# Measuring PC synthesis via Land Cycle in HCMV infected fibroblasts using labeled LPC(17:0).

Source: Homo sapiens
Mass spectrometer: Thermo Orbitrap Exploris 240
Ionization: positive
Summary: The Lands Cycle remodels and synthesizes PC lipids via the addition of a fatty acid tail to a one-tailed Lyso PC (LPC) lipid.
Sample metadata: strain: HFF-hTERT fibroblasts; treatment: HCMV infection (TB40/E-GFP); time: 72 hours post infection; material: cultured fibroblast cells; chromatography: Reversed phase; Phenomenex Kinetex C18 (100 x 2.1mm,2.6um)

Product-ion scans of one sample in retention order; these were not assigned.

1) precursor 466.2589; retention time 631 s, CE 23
m/z,Relative
75.978,83
261.247,100
266.133,87
307.976,83
350.805,91

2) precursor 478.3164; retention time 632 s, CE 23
m/z,Relative
94.899,48
198.187,64
202.089,100
229.002,54
240.791,45
307.337,58
309.800,58
324.264,53
334.950,55
419.956,62

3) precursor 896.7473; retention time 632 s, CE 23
m/z,Relative
102.128,100
209.964,4
254.066,5
358.242,4
599.500,9
601.520,5
896.746,14

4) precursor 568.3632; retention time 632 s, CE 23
m/z,Relative
66.069,80
88.104,82
230.260,100

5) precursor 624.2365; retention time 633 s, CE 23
m/z,Relative
130.871,64
139.074,61
156.897,56
204.903,61
221.085,100
239.094,75
262.933,66

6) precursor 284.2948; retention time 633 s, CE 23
m/z,Relative
284.295,100

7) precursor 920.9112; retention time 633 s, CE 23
m/z,Relative
102.128,15
184.073,10
284.747,6
563.551,100
603.537,8
624.732,6
771.206,6

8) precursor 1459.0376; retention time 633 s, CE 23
m/z,Relative
161.043,23
225.143,23
320.844,25
344.034,23
468.419,26
587.311,25
587.506,30
589.522,100
590.522,29
601.520,79
669.316,29
741.966,28
885.459,39

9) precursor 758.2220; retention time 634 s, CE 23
m/z,Relative
149.045,12
167.055,11
184.073,47
221.084,21
225.043,11
239.095,24
281.051,35
295.104,6
299.062,100
300.063,5
341.018,15
355.070,48
359.028,48
369.123,6
415.036,40
429.089,71
503.107,69
758.219,8

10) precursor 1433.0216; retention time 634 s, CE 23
m/z,Relative
173.150,9
220.156,11
223.871,10
416.368,9
490.190,11
546.231,10
561.491,16
575.503,80
589.518,100
590.523,33
591.526,18
603.533,19
919.618,11
1287.451,10
1349.126,11

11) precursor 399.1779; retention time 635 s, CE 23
m/z,Relative
107.028,1
116.107,1
134.117,2
380.352,1
381.355,1
399.178,100

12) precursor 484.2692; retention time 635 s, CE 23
m/z,Relative
76.891,7
89.060,14
112.083,7
133.086,12
141.984,7
327.202,15
346.991,8
399.177,15
467.358,18
478.320,8
484.275,100

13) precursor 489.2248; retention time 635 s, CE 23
m/z,Relative
87.989,1
132.010,1
283.256,1
316.704,1
377.187,3
433.247,2
489.225,100

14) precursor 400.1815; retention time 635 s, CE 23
m/z,Relative
51.963,2
134.117,2
152.162,2
255.889,2
400.181,100

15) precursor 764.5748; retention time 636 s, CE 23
m/z,Relative
102.128,17
103.131,3
184.073,100
466.399,4
494.428,4
608.393,3

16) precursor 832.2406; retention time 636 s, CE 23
m/z,Relative
87.050,6
98.998,6
184.073,20
221.085,9
239.095,16
244.747,7
281.052,15
299.063,28
355.069,100
359.028,13
415.038,9
429.089,21
503.105,7

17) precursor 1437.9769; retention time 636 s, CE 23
m/z,Relative
264.000,12
274.953,15
274.968,60
280.302,14
572.709,13
575.503,75
589.517,67
590.527,20
603.538,16
808.806,15
835.450,15
849.464,100
863.482,86
1002.338,15
1437.978,66

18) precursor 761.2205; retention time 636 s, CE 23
m/z,Relative
136.021,3
184.073,100
185.077,4
202.247,4
221.084,3
282.051,5
299.061,14
300.063,8
356.072,4
361.028,4
417.034,4
431.088,6
432.089,5
505.110,4
506.108,7

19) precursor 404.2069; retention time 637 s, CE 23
m/z,Relative
279.937,81
288.184,92
298.687,88
334.700,89
337.161,100

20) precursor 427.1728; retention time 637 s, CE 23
m/z,Relative
59.088,3
133.118,3
184.020,3
194.105,3
200.925,3
329.275,3
413.143,3
427.172,100

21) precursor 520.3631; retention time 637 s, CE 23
m/z,Relative
60.959,48
73.058,45
116.155,57
243.254,46
264.269,100
428.866,52

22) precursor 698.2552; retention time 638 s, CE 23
m/z,Relative
102.128,100
149.984,19
175.917,16
205.111,18
221.085,36
239.094,17
260.050,20
295.103,48
318.786,16
353.411,17
369.120,18
397.331,32
481.425,30
509.457,65
537.487,26
537.979,16
661.057,18
667.335,17

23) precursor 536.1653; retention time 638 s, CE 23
m/z,Relative
62.944,21
165.984,21
177.865,23
187.138,20
225.151,23
280.837,24
281.051,44
285.954,28
299.062,100
415.037,38
424.431,25
503.114,28

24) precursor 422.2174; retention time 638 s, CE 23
m/z,Relative
80.420,97
82.651,91
101.126,92
121.014,98
166.682,90
343.502,83
397.247,100

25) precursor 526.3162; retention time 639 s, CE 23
m/z,Relative
89.060,58
145.810,54
185.887,49
187.820,48
327.201,100
341.027,53
349.672,51

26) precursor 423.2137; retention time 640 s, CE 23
m/z,Relative
89.060,3
198.119,2
266.835,2
423.214,100

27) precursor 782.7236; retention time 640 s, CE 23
m/z,Relative
102.128,100
128.139,17
184.074,30
206.248,17
252.105,17
284.981,14
331.063,18
358.373,14
597.569,47
723.491,18

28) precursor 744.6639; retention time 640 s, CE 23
m/z,Relative
120.101,12
184.073,100
394.369,12
521.582,12
568.672,12

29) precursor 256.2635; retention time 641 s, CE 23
m/z,Relative
256.263,100

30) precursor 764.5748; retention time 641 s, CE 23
m/z,Relative
102.088,4
102.128,100
112.846,4
184.073,37
385.684,4
387.290,12
493.428,9
519.444,5
521.456,9
607.389,16
663.451,21
703.596,5
